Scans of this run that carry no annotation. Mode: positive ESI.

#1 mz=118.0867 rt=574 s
strong (>30%): 118.0866
medium (5-30%): 117.9772 117.9583 116.9728

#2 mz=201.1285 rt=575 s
strong (>30%): 187.1175 178.1071
medium (5-30%): 194.9796 190.0943 187.0821 180.1089 178.0837 176.9748 170.0629 169.1101 153.9626 149.0663 137.0283 130.0749 128.9516 116.9739 114.9700 109.0996 93.0741 85.1017 82.0753 79.0502

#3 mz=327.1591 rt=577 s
strong (>30%): 327.1566 325.2732 271.0984
medium (5-30%): 325.1995 321.7990 321.0488 315.6650 300.8812 297.1092 297.0121 291.0863 285.2813 285.1102 274.9463 261.9157 259.0980 255.0572 242.0930 239.0653 181.0727 154.9565 153.0705

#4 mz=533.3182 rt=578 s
strong (>30%): 250.1598
medium (5-30%): 251.1631 236.1363 235.1374 234.1270 220.1125
weak (<5%): 533.3167

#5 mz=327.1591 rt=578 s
strong (>30%): 327.1571 325.2740 271.0988
medium (5-30%): 325.1710 302.0998 297.1182 291.6906 286.1228 285.1149 275.8752 270.9876 267.0952 259.0898 255.0702 244.0404 241.0471 239.0689 235.8934 229.0626 221.0227 191.1663 130.0762

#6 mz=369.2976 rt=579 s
strong (>30%): 369.2971
medium (5-30%): 356.9001 348.2319 346.2657 340.9258 337.3870 332.8331 326.0206 313.8676 299.9031 298.9170 285.3510 267.1120 247.9765 242.8932 188.9637 177.0545 143.0628 140.0562 133.0633 125.9875 107.0777

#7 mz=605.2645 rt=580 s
strong (>30%): 605.2657 587.2538 338.1033
medium (5-30%): 603.3975 591.2573 588.2449 531.2347 485.2322 477.2285 475.2008 342.1447 341.1293 340.1210 339.1212 310.1122 284.0545 283.0492 250.1524 234.1302
weak (<5%): 345.2352 254.1470 229.0847

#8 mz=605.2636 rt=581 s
strong (>30%): 605.2626 339.1018 338.1055
medium (5-30%): 598.3221 588.2451 587.2460 584.4402 550.0648 548.7485 505.6053 467.8484 388.8568 349.1451 341.1132 312.1164 310.1068 269.9237 250.1673 206.9229 203.1682 177.1193 147.1100

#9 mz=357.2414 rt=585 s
strong (>30%): 357.2381
medium (5-30%): 355.7367 355.2736 352.8031 350.3118 348.8507 347.2208 344.6690 341.6882 341.0135 329.9030 324.1750 288.9175 282.2334 272.9260 266.1695 259.0898 238.1508 237.1689 161.1228 95.0854 90.9742

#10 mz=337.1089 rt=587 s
strong (>30%): 337.1053
medium (5-30%): 335.2662 334.8778 326.9128 314.7825 314.6792 313.0873 312.3819 311.3812 310.8386 305.0648 303.0874 294.9125 293.7526 287.9002 262.2152 250.8895 236.1385 234.9234 229.0641 179.0633 167.1039

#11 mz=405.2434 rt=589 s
strong (>30%): 405.2438 403.1820 269.1105 255.1009 189.0567 163.1498
medium (5-30%): 329.3586 297.1255 282.1345 281.1197 267.0996 266.1581 243.1071 242.2288 229.0882 214.9036 212.9269 203.1828 203.0695 199.0387 187.0521 95.0850

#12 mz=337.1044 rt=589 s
strong (>30%): 337.1031
medium (5-30%): 335.2466 331.9124 322.8764 315.1031 312.9185 312.6949 308.8967 302.0085 296.8316 290.8937 221.1932 216.0624 189.0564 130.8878 92.9392
weak (<5%): 309.8637

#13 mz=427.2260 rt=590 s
strong (>30%): 427.2274
medium (5-30%): 424.8717 421.0039 419.8746 408.8748 381.2044 380.8388 370.8777 369.2387 366.8715 356.9150 339.1519 332.8971 328.9011 313.1361 300.8790 287.0396 252.9448 229.0861 225.0665 173.1312 90.9655

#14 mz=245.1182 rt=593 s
strong (>30%): 245.1202 221.1485 189.0535
medium (5-30%): 235.9193 233.1587 230.0159 229.2135 226.1546 223.9076 221.9063 219.0906 214.0996 212.1490 210.0686 202.8955 202.0918 174.0549 172.1084 132.0531 116.9301 115.9615 108.0558

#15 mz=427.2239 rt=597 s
strong (>30%): 427.2223
medium (5-30%): 422.8298 398.8589 388.2380 388.1670 366.8984 364.9651 349.3260 327.8633 306.1060 292.1393 290.9360 281.1274 272.1492 265.0897 245.1088 196.9348 180.7881
weak (<5%): 368.8198 361.3099 228.0806 201.1669

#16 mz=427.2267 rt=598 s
strong (>30%): 427.2270
medium (5-30%): 425.2063 408.0403 387.6584 387.1442 384.0215 381.3332 379.0448 359.7829 355.0769 352.8326 347.8773 337.9693 321.8851 321.2740 288.9188 264.9414 227.1713 204.1835 189.1105 187.0745 121.1015

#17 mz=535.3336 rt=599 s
strong (>30%): 252.1756
medium (5-30%): 535.3362 447.2833 253.1766 222.1289 196.1134 184.1099 182.0960 181.0882
weak (<5%): 197.1185

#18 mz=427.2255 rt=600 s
strong (>30%): 427.2234
medium (5-30%): 415.2244 402.9841 390.1786 381.8491 377.8922 375.1722 364.9681 360.1136 357.8719 354.9580 346.7907 346.0237 333.8164 317.0738 272.8819 265.0958 257.1121 249.0762 140.9867 131.0882 118.9640

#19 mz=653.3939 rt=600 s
strong (>30%): 653.3892
medium (5-30%): 651.2707 637.2983 633.2680 574.2555 573.2454 413.1777 409.2623 241.2156
weak (<5%): 638.3083 635.2751 634.2842 633.1888 497.3196 486.2252 453.2094 414.1763 413.1390 409.3474 393.0905 227.1003 148.1282

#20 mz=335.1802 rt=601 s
strong (>30%): 335.1795 241.2143
medium (5-30%): 319.1120 316.8661 310.0903 306.1757 301.8693 297.8890 279.0771 276.9006 261.0697 258.0428 245.1074 221.0388 221.0128 203.0118 184.1664 175.0358 170.9167 162.8133 152.8935 133.9285

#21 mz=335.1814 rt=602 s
strong (>30%): 335.1833
medium (5-30%): 323.8906 322.3825 310.8825 309.1647 290.2846 289.1371 266.0320 262.0699 261.0615 259.0925 245.1273 243.0577 241.2147 210.9299 185.0121 181.1859 176.8980 156.1378 155.0404 150.0640 93.0710

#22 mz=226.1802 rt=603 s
strong (>30%): 226.1791 214.0642 213.0590 212.1138 211.1051 210.0739 207.0553 203.1384 202.8989 201.0567 187.0408 185.0615 175.0403 168.0562 163.1424 148.9916 147.1156 145.1030 141.9817 139.9887 117.9829 90.9753

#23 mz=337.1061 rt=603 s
strong (>30%): 335.2255 335.1812 331.2161 313.2074
medium (5-30%): 335.2799 334.8542 307.6750 303.7323 303.2365 281.9914 275.1406 261.0660 249.9835 241.2226 221.0282 185.0176 184.9951 177.0974 105.0641 98.0999 97.9932 85.0992

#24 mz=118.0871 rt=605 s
strong (>30%): 118.0860
medium (5-30%): 96.9933

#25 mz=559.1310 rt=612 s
strong (>30%): 559.1318
medium (5-30%): 225.0634
weak (<5%): 557.2418 554.9449 554.3535 509.8459 479.8085 477.8145 464.7733 424.8316 410.2964 375.0997 373.1076 357.0691 356.8955 349.2292 300.0631 227.9721 226.0656 214.0500 209.0405 101.0844

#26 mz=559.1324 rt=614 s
strong (>30%): 559.1333
medium (5-30%): 556.2344 506.5072 499.9758 472.8315 434.3802 383.2107 366.9925 223.0619
weak (<5%): 550.2223 492.7755 475.7755 472.7779 444.8119 434.1975 423.1559 344.8149 341.2312 340.9940 308.8897 225.0443 213.0578

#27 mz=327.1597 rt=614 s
strong (>30%): 327.1560 284.3005 239.0687
medium (5-30%): 324.3954 316.2104 298.1112 297.1200 285.1080 271.0975 266.9438 259.0663 253.0870 243.1089 229.1231 227.0687 211.0799 210.8838 203.0411 187.0272 165.0740 114.9589 86.0582

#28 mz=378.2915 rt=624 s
strong (>30%): 378.2903 359.2495
medium (5-30%): 360.3228 359.3148 341.3073 341.2339 259.0948 245.1592 223.0495 149.0131 121.0334 112.0282 95.0853
weak (<5%): 360.2436 358.1917 346.1543 342.3065 285.2830 267.2712 249.2506 167.0211 127.1449

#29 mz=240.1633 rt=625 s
strong (>30%): 226.1510 217.1470 167.0242 149.0128 131.0002
medium (5-30%): 238.1618 234.9262 227.1584 226.1089 226.0912 219.7759 218.1499 217.0391 210.9240 208.1423 208.0516 159.0006 151.1465 145.9928 123.1159 109.0996 85.1002

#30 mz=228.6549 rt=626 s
strong (>30%): 214.0614 213.0585 187.0411 175.0384 173.0574
medium (5-30%): 226.1523 217.1467 211.0756 204.9949 201.0567 197.9749 191.0343 188.0356 186.0733 185.0558 163.9539 159.0497 155.0899 131.0518 131.0123 128.0634 119.9779

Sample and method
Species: Citrus sinensis
MS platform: maXis 4G
Preparation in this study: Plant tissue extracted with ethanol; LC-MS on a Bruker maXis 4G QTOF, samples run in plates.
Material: Budwood
Strain: Hamlin
Hlb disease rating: 1
Genotype: rootstock: Swingle
Dataset: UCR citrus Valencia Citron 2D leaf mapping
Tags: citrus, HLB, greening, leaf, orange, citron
